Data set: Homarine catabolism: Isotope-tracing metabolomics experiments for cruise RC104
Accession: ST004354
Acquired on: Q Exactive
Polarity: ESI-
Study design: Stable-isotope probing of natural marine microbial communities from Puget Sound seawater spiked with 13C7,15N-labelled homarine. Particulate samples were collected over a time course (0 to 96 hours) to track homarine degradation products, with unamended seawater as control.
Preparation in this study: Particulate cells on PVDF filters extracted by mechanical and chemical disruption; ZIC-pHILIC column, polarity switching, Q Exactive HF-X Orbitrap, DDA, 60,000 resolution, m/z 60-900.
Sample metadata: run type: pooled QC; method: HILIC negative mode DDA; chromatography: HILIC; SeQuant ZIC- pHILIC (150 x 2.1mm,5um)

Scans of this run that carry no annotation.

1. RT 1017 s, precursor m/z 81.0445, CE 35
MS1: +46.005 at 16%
mz[53.0731] = 1;
mz[64.0181] = 4;
mz[65.0133] = 17;
mz[79.1039] = 1;
mz[81.0446] = 100

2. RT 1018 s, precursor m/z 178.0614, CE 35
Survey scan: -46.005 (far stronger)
mz[61.9872] = 28;
mz[65.0133] = 11;
mz[68.0130] = 13;
mz[72.0379] = 9;
mz[81.0446] = 11;
mz[82.0399] = 12;
mz[109.0397] = 12;
mz[123.9396] = 9;
mz[124.0506] = 11;
mz[124.0553] = 10;
mz[136.0507] = 17;
mz[137.9400] = 100;
mz[138.9366] = 40;
mz[151.0506] = 9;
mz[178.0617] = 13

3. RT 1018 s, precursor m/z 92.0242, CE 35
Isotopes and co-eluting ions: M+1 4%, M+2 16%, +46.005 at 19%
mz[50.0025] = 6;
mz[64.0181] = 3;
mz[65.0134] = 100;
mz[92.0243] = 65

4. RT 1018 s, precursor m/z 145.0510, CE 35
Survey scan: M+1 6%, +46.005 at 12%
mz[50.0025] = 4;
mz[64.0181] = 5;
mz[65.0134] = 6;
mz[69.9859] = 3;
mz[70.0288] = 3;
mz[72.9260] = 3;
mz[72.9702] = 2;
mz[77.0133] = 11;
mz[100.9248] = 19;
mz[105.0445] = 3;
mz[106.0159] = 3;
mz[118.0400] = 100;
mz[145.0512] = 48

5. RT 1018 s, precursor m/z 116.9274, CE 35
mz[73.0283] = 7;
mz[90.0086] = 3;
mz[90.9701] = 1;
mz[99.0076] = 1;
mz[99.9246] = 21;
mz[100.9249] = 1;
mz[116.9275] = 100

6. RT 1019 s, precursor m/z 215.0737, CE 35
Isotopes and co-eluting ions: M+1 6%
mz[65.9571] = 10;
mz[66.9649] = 22;
mz[74.9926] = 4;
mz[92.0492] = 2;
mz[93.0527] = 4;
mz[138.0386] = 2;
mz[142.9967] = 3;
mz[143.9998] = 5;
mz[144.0081] = 5;
mz[147.1000] = 8;
mz[148.9610] = 39;
mz[149.1157] = 13;
mz[149.9617] = 1;
mz[159.0108] = 2;
mz[174.9406] = 9;
mz[188.9539] = 4;
mz[192.9512] = 8;
mz[215.0738] = 100

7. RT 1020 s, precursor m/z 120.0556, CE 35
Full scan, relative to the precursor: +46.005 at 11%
mz[60.9915] = 1;
mz[61.9872] = 2;
mz[65.0133] = 4;
mz[79.0290] = 2;
mz[92.0242] = 1;
mz[93.0083] = 3;
mz[94.9919] = 24;
mz[105.0321] = 1;
mz[120.0557] = 100

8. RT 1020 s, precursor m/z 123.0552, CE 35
mz[56.9946] = 4;
mz[58.0286] = 16;
mz[60.9919] = 5;
mz[64.0180] = 11;
mz[65.0132] = 13;
mz[67.0289] = 5;
mz[79.0289] = 7;
mz[79.0350] = 5;
mz[79.0378] = 4;
mz[80.0320] = 4;
mz[81.0446] = 95;
mz[82.0286] = 37;
mz[82.0397] = 8;
mz[94.9513] = 4;
mz[95.0126] = 10;
mz[96.0442] = 5;
mz[123.0553] = 100

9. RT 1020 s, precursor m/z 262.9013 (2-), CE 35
mz[74.9926] = 20;
mz[156.9425] = 32;
mz[206.9371] = 6;
mz[218.2895] = 7;
mz[218.3023] = 5;
mz[222.9147] = 100;
mz[223.9324] = 5;
mz[224.9481] = 7;
mz[236.9220] = 13;
mz[237.4231] = 4;
mz[249.8992] = 5;
mz[249.9122] = 28;
mz[250.4130] = 5;
mz[262.9039] = 6;
mz[266.9050] = 5;
mz[271.9068] = 6;
mz[280.9212] = 8;
mz[306.8994] = 4

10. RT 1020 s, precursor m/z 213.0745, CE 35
mz[63.9613] = 10;
mz[64.9691] = 20;
mz[65.9684] = 1;
mz[66.9648] = 1;
mz[92.0494] = 3;
mz[93.0527] = 3;
mz[134.0274] = 1;
mz[136.0428] = 3;
mz[137.0462] = 2;
mz[141.0006] = 4;
mz[142.0042] = 5;
mz[146.0966] = 1;
mz[147.0999] = 7;
mz[148.1125] = 2;
mz[149.1156] = 11;
mz[156.0118] = 1;
mz[157.0154] = 2;
mz[213.0781] = 100

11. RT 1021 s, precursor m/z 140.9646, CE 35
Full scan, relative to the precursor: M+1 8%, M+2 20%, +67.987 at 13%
mz[63.9613] = 5;
mz[74.9926] = 100

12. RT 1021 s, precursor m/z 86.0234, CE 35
mz[69.0090] = 6;
mz[72.1543] = 7;
mz[72.4489] = 9;
mz[73.2817] = 6;
mz[75.5382] = 6;
mz[75.5868] = 6;
mz[86.0236] = 100

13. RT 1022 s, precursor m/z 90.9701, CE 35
mz[50.0025] = 5;
mz[60.9320] = 1;
mz[69.8849] = 1;
mz[74.9896] = 11;
mz[90.9702] = 100

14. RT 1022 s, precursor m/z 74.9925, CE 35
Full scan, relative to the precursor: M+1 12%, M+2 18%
mz[59.9661] = 1;
mz[74.9926] = 100

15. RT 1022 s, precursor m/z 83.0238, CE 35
mz[56.0004] = 1;
mz[65.0133] = 2;
mz[65.9973] = 1;
mz[68.0004] = 1;
mz[83.0239] = 100

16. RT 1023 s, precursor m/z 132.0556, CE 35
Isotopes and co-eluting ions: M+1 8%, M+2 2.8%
mz[50.0023] = 3;
mz[61.8851] = 2;
mz[64.0180] = 8;
mz[65.0134] = 12;
mz[67.0290] = 73;
mz[74.9926] = 6;
mz[77.0134] = 3;
mz[81.0446] = 24;
mz[90.9506] = 2;
mz[91.0290] = 100;
mz[93.0000] = 6;
mz[96.9989] = 2;
mz[105.0446] = 34;
mz[106.0398] = 3;
mz[127.9489] = 3;
mz[132.0557] = 94

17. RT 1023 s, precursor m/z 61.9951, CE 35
mz[60.9920] = 1;
mz[61.9872] = 100;
mz[61.9952] = 32

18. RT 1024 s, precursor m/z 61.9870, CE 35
mz[60.9919] = 1;
mz[61.9872] = 100;
mz[61.9952] = 33

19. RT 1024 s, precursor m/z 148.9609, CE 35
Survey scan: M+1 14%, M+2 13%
mz[74.9926] = 58;
mz[75.9934] = 2;
mz[106.0398] = 4;
mz[148.9610] = 100

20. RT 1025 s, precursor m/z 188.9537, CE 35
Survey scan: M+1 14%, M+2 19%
mz[74.9926] = 17;
mz[90.9701] = 7;
mz[106.0399] = 3;
mz[132.9833] = 5;
mz[147.0666] = 3;
mz[148.0506] = 3;
mz[148.9610] = 100;
mz[149.9618] = 3;
mz[162.0663] = 2;
mz[174.9405] = 11;
mz[188.9538] = 15

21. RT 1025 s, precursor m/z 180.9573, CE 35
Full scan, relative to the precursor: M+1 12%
mz[74.9926] = 100;
mz[140.9646] = 41;
mz[158.9753] = 15;
mz[180.9572] = 3

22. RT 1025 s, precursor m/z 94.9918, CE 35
mz[76.9688] = 83;
mz[94.9918] = 100

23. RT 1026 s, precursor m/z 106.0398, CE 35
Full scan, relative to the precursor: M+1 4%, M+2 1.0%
mz[64.0181] = 11;
mz[65.0133] = 15;
mz[67.0542] = 1;
mz[67.0954] = 1;
mz[72.9288] = 1;
mz[79.0290] = 1;
mz[102.9222] = 1;
mz[106.0399] = 100

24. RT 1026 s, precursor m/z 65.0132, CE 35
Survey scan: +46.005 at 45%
mz[64.0055] = 2;
mz[64.9690] = 1;
mz[65.0133] = 100

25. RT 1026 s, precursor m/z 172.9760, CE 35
mz[65.0134] = 8;
mz[67.0290] = 3;
mz[74.9926] = 39;
mz[90.9702] = 49;
mz[91.0289] = 5;
mz[94.9795] = 2;
mz[105.0446] = 3;
mz[106.0399] = 4;
mz[119.0239] = 5;
mz[130.0402] = 3;
mz[131.0354] = 3;
mz[132.0557] = 12;
mz[132.9834] = 82;
mz[146.0352] = 7;
mz[146.0716] = 4;
mz[154.9590] = 100;
mz[172.9762] = 67

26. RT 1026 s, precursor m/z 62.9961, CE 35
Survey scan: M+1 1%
mz[60.9919] = 1;
mz[62.9961] = 100

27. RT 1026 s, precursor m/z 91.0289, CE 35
mz[50.0024] = 21;
mz[59.9661] = 7;
mz[64.0179] = 4;
mz[74.9895] = 47;
mz[91.0290] = 100

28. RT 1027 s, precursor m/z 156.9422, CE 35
mz[65.0133] = 3;
mz[74.9926] = 6;
mz[90.9701] = 100;
mz[92.0494] = 3;
mz[93.0527] = 15;
mz[115.0291] = 3;
mz[130.0400] = 8;
mz[156.9383] = 2;
mz[156.9425] = 4

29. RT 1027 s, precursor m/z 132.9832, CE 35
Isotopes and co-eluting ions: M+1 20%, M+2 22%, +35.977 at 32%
mz[64.0180] = 1;
mz[65.0133] = 7;
mz[67.0290] = 2;
mz[72.9184] = 1;
mz[74.9896] = 2;
mz[74.9926] = 9;
mz[76.9970] = 1;
mz[78.9141] = 1;
mz[81.0445] = 1;
mz[82.0398] = 2;
mz[91.0290] = 6;
mz[92.0241] = 2;
mz[92.0322] = 2;
mz[93.0001] = 10;
mz[105.0447] = 1;
mz[106.0399] = 7;
mz[112.8411] = 1;
mz[132.9833] = 100

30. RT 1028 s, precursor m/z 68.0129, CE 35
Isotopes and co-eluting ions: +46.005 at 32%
mz[50.0024] = 37;
mz[65.9973] = 3;
mz[68.0130] = 100

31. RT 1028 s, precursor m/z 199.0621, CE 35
mz[65.0133] = 6;
mz[66.0086] = 6;
mz[67.0468] = 4;
mz[74.9926] = 54;
mz[76.1099] = 4;
mz[132.9833] = 77;
mz[133.9843] = 6;
mz[154.9588] = 8;
mz[157.0513] = 7;
mz[159.0550] = 4;
mz[172.0509] = 9;
mz[172.0624] = 5;
mz[172.0704] = 4;
mz[172.9762] = 100;
mz[173.9765] = 6;
mz[176.9415] = 9;
mz[180.9547] = 5;
mz[199.0618] = 14

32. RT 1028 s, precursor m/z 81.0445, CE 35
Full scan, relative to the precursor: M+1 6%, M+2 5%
mz[52.0497] = 1;
mz[62.0300] = 1;
mz[63.0243] = 1;
mz[64.0181] = 5;
mz[65.0134] = 19;
mz[78.9580] = 1;
mz[81.0447] = 100

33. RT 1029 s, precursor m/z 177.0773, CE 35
mz[65.0133] = 3;
mz[78.9578] = 7;
mz[81.0446] = 3;
mz[82.0397] = 5;
mz[106.0399] = 6;
mz[108.0556] = 4;
mz[118.0398] = 3;
mz[135.0553] = 3;
mz[135.0665] = 4;
mz[136.0506] = 3;
mz[136.9391] = 100;
mz[136.9782] = 2;
mz[137.9398] = 4;
mz[150.0663] = 5;
mz[150.9585] = 9;
mz[154.9590] = 8;
mz[154.9801] = 5;
mz[177.0777] = 10

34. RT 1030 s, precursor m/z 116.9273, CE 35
mz[73.0282] = 8;
mz[90.0086] = 5;
mz[90.9701] = 1;
mz[99.0076] = 1;
mz[99.9246] = 20;
mz[100.9249] = 1;
mz[116.9274] = 100

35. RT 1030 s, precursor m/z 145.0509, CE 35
mz[64.0180] = 5;
mz[65.0134] = 9;
mz[77.0133] = 11;
mz[100.9249] = 18;
mz[101.0598] = 4;
mz[108.0356] = 3;
mz[118.0399] = 100;
mz[145.0510] = 48

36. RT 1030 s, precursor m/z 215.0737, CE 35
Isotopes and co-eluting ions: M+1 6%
mz[65.9570] = 11;
mz[66.9649] = 20;
mz[74.9926] = 4;
mz[92.0494] = 2;
mz[93.0526] = 4;
mz[138.0385] = 3;
mz[139.0420] = 2;
mz[142.9965] = 3;
mz[143.9997] = 5;
mz[144.0082] = 6;
mz[147.1000] = 7;
mz[148.9610] = 42;
mz[149.1156] = 11;
mz[159.0109] = 2;
mz[174.9404] = 10;
mz[188.9537] = 4;
mz[192.9512] = 7;
mz[215.0737] = 100

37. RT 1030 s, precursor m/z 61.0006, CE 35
mz[60.9919] = 100

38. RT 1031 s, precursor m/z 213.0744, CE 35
mz[63.9613] = 10;
mz[64.9691] = 20;
mz[65.9685] = 1;
mz[66.9649] = 1;
mz[91.9800] = 1;
mz[92.0494] = 3;
mz[93.0527] = 3;
mz[136.0429] = 3;
mz[137.0465] = 2;
mz[141.0006] = 4;
mz[142.0042] = 5;
mz[146.0967] = 1;
mz[147.1000] = 8;
mz[148.1122] = 2;
mz[149.1157] = 11;
mz[156.0118] = 1;
mz[157.0153] = 2;
mz[213.0782] = 100

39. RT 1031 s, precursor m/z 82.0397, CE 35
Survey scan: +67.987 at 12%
mz[64.0181] = 12;
mz[65.9974] = 17;
mz[66.0086] = 9;
mz[82.0399] = 100

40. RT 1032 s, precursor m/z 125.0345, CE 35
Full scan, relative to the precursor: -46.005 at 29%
mz[58.9516] = 24;
mz[67.0290] = 100;
mz[114.1533] = 24;
mz[125.0346] = 89

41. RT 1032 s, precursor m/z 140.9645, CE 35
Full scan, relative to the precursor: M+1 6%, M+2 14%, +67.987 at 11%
mz[63.9612] = 6;
mz[74.9926] = 100

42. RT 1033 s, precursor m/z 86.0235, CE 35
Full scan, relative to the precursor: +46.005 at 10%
mz[58.0756] = 6;
mz[79.0929] = 6;
mz[82.1018] = 7;
mz[86.0236] = 100

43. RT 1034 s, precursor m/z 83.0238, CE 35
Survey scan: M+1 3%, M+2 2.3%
mz[56.0003] = 1;
mz[65.0134] = 1;
mz[65.9973] = 1;
mz[68.0005] = 1;
mz[83.0239] = 100

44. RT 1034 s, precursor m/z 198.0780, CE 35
mz[65.0133] = 37;
mz[74.9926] = 54;
mz[90.9702] = 35;
mz[93.0333] = 16;
mz[105.0447] = 18;
mz[106.0401] = 18;
mz[130.0403] = 13;
mz[132.0557] = 15;
mz[132.9834] = 70;
mz[140.9643] = 10;
mz[141.9651] = 11;
mz[144.0558] = 18;
mz[156.0559] = 37;
mz[157.0512] = 53;
mz[171.0667] = 100;
mz[172.9763] = 84;
mz[176.9416] = 14;
mz[198.0778] = 48

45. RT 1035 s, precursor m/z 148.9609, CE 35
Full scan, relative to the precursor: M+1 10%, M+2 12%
mz[74.9927] = 56;
mz[75.9934] = 2;
mz[106.0399] = 2;
mz[148.9611] = 100

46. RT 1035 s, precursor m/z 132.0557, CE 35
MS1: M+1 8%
mz[50.0025] = 3;
mz[58.0286] = 5;
mz[64.0182] = 8;
mz[65.0134] = 11;
mz[67.0290] = 64;
mz[74.9926] = 6;
mz[77.0132] = 3;
mz[78.9444] = 2;
mz[81.0446] = 22;
mz[90.0167] = 3;
mz[91.0290] = 100;
mz[93.0001] = 8;
mz[102.1156] = 3;
mz[102.9222] = 3;
mz[105.0446] = 29;
mz[106.0400] = 3;
mz[128.1017] = 2;
mz[132.0557] = 97

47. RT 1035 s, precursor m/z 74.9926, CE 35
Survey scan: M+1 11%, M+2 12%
mz[59.9661] = 1;
mz[74.9926] = 100

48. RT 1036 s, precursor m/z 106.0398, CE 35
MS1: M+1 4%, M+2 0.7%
mz[64.0181] = 10;
mz[65.0133] = 14;
mz[79.0290] = 1;
mz[106.0400] = 100

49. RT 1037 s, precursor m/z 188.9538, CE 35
mz[65.0133] = 3;
mz[74.9926] = 18;
mz[90.9701] = 7;
mz[106.0400] = 4;
mz[120.0556] = 2;
mz[132.9834] = 4;
mz[147.0668] = 4;
mz[148.0508] = 3;
mz[148.9610] = 100;
mz[149.9618] = 2;
mz[162.0668] = 3;
mz[174.9404] = 8;
mz[188.9538] = 14

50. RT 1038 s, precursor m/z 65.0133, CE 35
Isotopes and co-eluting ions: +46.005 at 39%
mz[64.0055] = 2;
mz[64.9691] = 1;
mz[65.0133] = 100

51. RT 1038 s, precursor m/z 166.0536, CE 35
mz[54.9960] = 1;
mz[65.0136] = 1;
mz[79.9562] = 46;
mz[80.9640] = 4;
mz[81.0447] = 4;
mz[82.0399] = 3;
mz[85.0084] = 1;
mz[90.0084] = 2;
mz[90.9702] = 3;
mz[97.0397] = 3;
mz[98.1084] = 1;
mz[105.9641] = 1;
mz[124.0506] = 5;
mz[136.0511] = 2;
mz[139.0505] = 2;
mz[148.9577] = 1;
mz[150.0079] = 2;
mz[166.0537] = 100

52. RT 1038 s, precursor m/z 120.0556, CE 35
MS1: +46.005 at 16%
mz[55.9352] = 1;
mz[61.9871] = 2;
mz[64.0703] = 1;
mz[65.0133] = 3;
mz[76.0212] = 1;
mz[79.0290] = 4;
mz[79.0881] = 1;
mz[84.0642] = 1;
mz[92.0242] = 1;
mz[93.0082] = 1;
mz[94.9919] = 25;
mz[120.0556] = 100

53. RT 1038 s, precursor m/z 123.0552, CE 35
mz[56.9946] = 7;
mz[58.0287] = 15;
mz[60.9919] = 6;
mz[64.0182] = 6;
mz[65.0133] = 18;
mz[66.0087] = 5;
mz[67.0290] = 6;
mz[79.0288] = 8;
mz[81.0447] = 98;
mz[82.0287] = 30;
mz[82.0399] = 9;
mz[83.0194] = 6;
mz[85.9127] = 4;
mz[94.9920] = 5;
mz[95.0127] = 5;
mz[95.0604] = 4;
mz[96.0443] = 9;
mz[123.0554] = 100

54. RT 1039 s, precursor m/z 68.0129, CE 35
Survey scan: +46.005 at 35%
mz[50.0024] = 35;
mz[65.9974] = 3;
mz[68.0130] = 100

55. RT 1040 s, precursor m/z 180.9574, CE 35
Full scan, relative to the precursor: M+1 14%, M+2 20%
mz[74.9926] = 100;
mz[140.9647] = 47;
mz[158.9754] = 15;
mz[180.9574] = 5

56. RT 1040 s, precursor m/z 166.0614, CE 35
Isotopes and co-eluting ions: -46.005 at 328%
mz[65.0133] = 4;
mz[79.9561] = 100;
mz[80.9639] = 8;
mz[81.0446] = 3;
mz[82.0398] = 11;
mz[90.0086] = 4;
mz[97.0396] = 7;
mz[109.0397] = 3;
mz[111.8890] = 2;
mz[113.0405] = 3;
mz[124.0505] = 11;
mz[139.0506] = 4

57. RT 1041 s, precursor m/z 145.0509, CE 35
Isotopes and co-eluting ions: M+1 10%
mz[61.9118] = 3;
mz[61.9313] = 2;
mz[61.9445] = 3;
mz[64.0180] = 7;
mz[65.0133] = 9;
mz[72.9424] = 3;
mz[72.9583] = 4;
mz[77.0133] = 11;
mz[87.1113] = 3;
mz[99.9245] = 3;
mz[100.9248] = 10;
mz[101.0595] = 3;
mz[101.9231] = 4;
mz[104.0243] = 3;
mz[118.0400] = 100;
mz[119.0237] = 3;
mz[145.0511] = 42

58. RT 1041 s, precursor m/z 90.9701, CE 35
mz[50.0024] = 8;
mz[57.9709] = 1;
mz[59.9659] = 1;
mz[64.0181] = 1;
mz[65.0133] = 1;
mz[67.0382] = 1;
mz[74.9896] = 10;
mz[82.8862] = 1;
mz[83.0967] = 1;
mz[90.9702] = 100

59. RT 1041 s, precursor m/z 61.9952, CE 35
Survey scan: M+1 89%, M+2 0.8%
mz[60.9920] = 1;
mz[61.9872] = 100;
mz[61.9952] = 34

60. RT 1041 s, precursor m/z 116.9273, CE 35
mz[59.0126] = 1;
mz[60.9919] = 1;
mz[73.0283] = 11;
mz[83.0530] = 1;
mz[88.9396] = 1;
mz[90.0086] = 8;
mz[90.9702] = 1;
mz[94.9917] = 1;
mz[99.0077] = 1;
mz[99.9246] = 18;
mz[116.9275] = 100
